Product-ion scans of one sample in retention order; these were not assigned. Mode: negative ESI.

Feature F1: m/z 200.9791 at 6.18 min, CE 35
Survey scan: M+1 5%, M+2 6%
**tall [>30%]** 101.0228
**medium [10-30%]** 60.9916
**short [<10%]** 71.0124 / 73.0280 / 99.0435

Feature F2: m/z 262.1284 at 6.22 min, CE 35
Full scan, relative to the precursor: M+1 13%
**tall [>30%]** 124.0058
**medium [10-30%]** 101.0228
**short [<10%]** 71.0122 / 79.9558

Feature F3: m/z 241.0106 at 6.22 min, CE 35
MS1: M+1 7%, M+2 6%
**tall [>30%]** 101.0228
**medium [10-30%]** 71.0123
**short [<10%]** 57.0330 / 73.0280 / 74.9663 / 83.0122 / 112.9999 / 132.9353 / 153.0305

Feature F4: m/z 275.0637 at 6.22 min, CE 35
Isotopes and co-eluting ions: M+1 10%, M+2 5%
**tall [>30%]** 118.0494
**medium [10-30%]** 72.0075
**short [<10%]** 74.0232

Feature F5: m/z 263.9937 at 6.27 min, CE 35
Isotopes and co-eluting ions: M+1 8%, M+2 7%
**tall [>30%]** 124.0058
**short [<10%]** 79.9557

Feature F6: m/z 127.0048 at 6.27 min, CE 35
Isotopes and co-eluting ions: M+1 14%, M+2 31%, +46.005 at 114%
**tall [>30%]** 58.9924 / 67.0174 / 68.9942
**medium [10-30%]** 57.0331 / 71.0123 / 83.0124 / 85.0279
**short [<10%]** 59.0124 / 70.8897 / 72.9915 / 73.0280 / 99.0069

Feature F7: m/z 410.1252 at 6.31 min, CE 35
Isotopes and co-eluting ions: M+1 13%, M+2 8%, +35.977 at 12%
**tall [>30%]** 124.0058
**short [<10%]** 79.9557

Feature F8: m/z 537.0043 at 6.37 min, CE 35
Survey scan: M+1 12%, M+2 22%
**tall [>30%]** 124.0058
**short [<10%]** 286.9768

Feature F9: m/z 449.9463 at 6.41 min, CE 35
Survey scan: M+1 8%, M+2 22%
**tall [>30%]** 124.0059

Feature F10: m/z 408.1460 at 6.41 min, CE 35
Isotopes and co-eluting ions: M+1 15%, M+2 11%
**tall [>30%]** 124.0059
**short [<10%]** 79.9558

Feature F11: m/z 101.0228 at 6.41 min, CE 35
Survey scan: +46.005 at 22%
**tall [>30%]** 56.9943 / 57.0331 / 60.9916 / 73.0281 / 101.0230
**medium [10-30%]** 52.0593

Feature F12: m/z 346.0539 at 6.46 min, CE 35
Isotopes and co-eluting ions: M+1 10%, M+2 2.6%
**tall [>30%]** 78.9575 / 96.9681
**medium [10-30%]** 134.0456
**short [<10%]** 150.9784 / 346.0543

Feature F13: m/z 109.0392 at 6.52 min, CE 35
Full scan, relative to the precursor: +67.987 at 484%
**tall [>30%]** 83.0123
**short [<10%]** 55.0173 / 57.9105 / 60.9618 / 71.0124

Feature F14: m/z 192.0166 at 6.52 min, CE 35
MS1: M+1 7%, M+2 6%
**tall [>30%]** 72.9916 / 78.9573 / 81.0398 / 81.0443 / 82.0476 / 112.0264 / 113.0224 / 113.0296
**medium [10-30%]** 62.0757 / 63.9581 / 80.0362 / 156.2020

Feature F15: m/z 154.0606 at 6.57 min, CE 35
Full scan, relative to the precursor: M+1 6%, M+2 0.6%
**tall [>30%]** 93.0443 / 137.0340 / 154.0606
**medium [10-30%]** 110.0708
**short [<10%]** 67.0286 / 72.0076 / 80.0363 / 81.0442 / 108.0552 / 109.0391 / 118.0396 / 136.0501

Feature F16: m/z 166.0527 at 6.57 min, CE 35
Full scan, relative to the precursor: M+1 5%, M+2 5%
**tall [>30%]** 79.9558 / 166.0528
**short [<10%]** 80.9637

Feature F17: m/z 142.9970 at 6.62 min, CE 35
**tall [>30%]** 127.0497 / 128.0338
**medium [10-30%]** 71.0123 / 84.0439 / 101.0704 / 109.0392 / 125.0341
**short [<10%]** 72.0076 / 74.0232 / 86.0233 / 98.0232 / 101.0593 / 107.0235 / 115.0019 / 118.0395

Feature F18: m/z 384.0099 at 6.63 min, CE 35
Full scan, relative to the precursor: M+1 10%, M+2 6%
**tall [>30%]** 134.0456
**medium [10-30%]** 78.9575
**short [<10%]** 138.9785

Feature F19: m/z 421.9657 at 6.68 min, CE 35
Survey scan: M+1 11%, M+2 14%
**tall [>30%]** 134.0456
**short [<10%]** 78.9576

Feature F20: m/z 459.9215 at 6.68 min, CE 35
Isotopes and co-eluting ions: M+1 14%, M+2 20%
**tall [>30%]** 134.0456

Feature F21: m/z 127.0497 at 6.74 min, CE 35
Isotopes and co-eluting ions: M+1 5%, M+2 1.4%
**tall [>30%]** 58.9924 / 67.0174 / 68.9942
**medium [10-30%]** 57.0328 / 71.0124 / 72.9915 / 85.0279
**short [<10%]** 72.9683 / 83.0319 / 87.0076 / 111.0453

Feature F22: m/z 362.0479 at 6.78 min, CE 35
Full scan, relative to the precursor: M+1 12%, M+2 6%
**tall [>30%]** 116.0337
**short [<10%]** 87.0072

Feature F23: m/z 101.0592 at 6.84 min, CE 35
**tall [>30%]** 51.6089 / 60.4818 / 75.3439 / 91.1874 / 93.7026

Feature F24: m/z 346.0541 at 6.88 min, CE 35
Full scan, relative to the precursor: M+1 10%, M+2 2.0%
**tall [>30%]** 78.9575 / 96.9681
**medium [10-30%]** 134.0456
**short [<10%]** 150.9785 / 346.0550

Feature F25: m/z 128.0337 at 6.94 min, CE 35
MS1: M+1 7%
**tall [>30%]** 128.0338
**short [<10%]** 82.0282 / 84.0439 / 95.0819

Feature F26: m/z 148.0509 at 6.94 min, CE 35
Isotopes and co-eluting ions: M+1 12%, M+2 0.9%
**tall [>30%]** 104.0612 / 105.0645 / 131.0439
**medium [10-30%]** 78.9576
**short [<10%]** 59.0123 / 71.0124 / 89.0228 / 102.0447 / 103.0580 / 104.8484 / 121.0280 / 132.0466

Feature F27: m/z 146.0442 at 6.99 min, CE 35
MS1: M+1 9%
**tall [>30%]** 102.0545 / 128.0337 / 146.0442

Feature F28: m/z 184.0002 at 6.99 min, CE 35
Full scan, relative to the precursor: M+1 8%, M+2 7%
**tall [>30%]** 184.0003
**short [<10%]** 98.0233 / 100.0388 / 128.0333 / 165.9897

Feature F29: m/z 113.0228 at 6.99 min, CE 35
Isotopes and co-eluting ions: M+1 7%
**tall [>30%]** 71.0123 / 71.0487 / 87.0071
**medium [10-30%]** 59.0123 / 63.9235 / 67.9135 / 87.0346
**short [<10%]** 52.9883

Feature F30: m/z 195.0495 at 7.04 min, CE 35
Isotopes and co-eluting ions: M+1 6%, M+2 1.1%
**tall [>30%]** 75.0072 / 129.0178 / 195.0494
**medium [10-30%]** 87.0072 / 89.0228 / 99.0072 / 159.0284
**short [<10%]** 59.0123 / 71.0123 / 72.9916 / 85.0279 / 177.0392

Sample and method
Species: Mus musculus
Mass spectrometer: Thermo Q Exactive Orbitrap
Genotype: wild type
Material: placenta
Method: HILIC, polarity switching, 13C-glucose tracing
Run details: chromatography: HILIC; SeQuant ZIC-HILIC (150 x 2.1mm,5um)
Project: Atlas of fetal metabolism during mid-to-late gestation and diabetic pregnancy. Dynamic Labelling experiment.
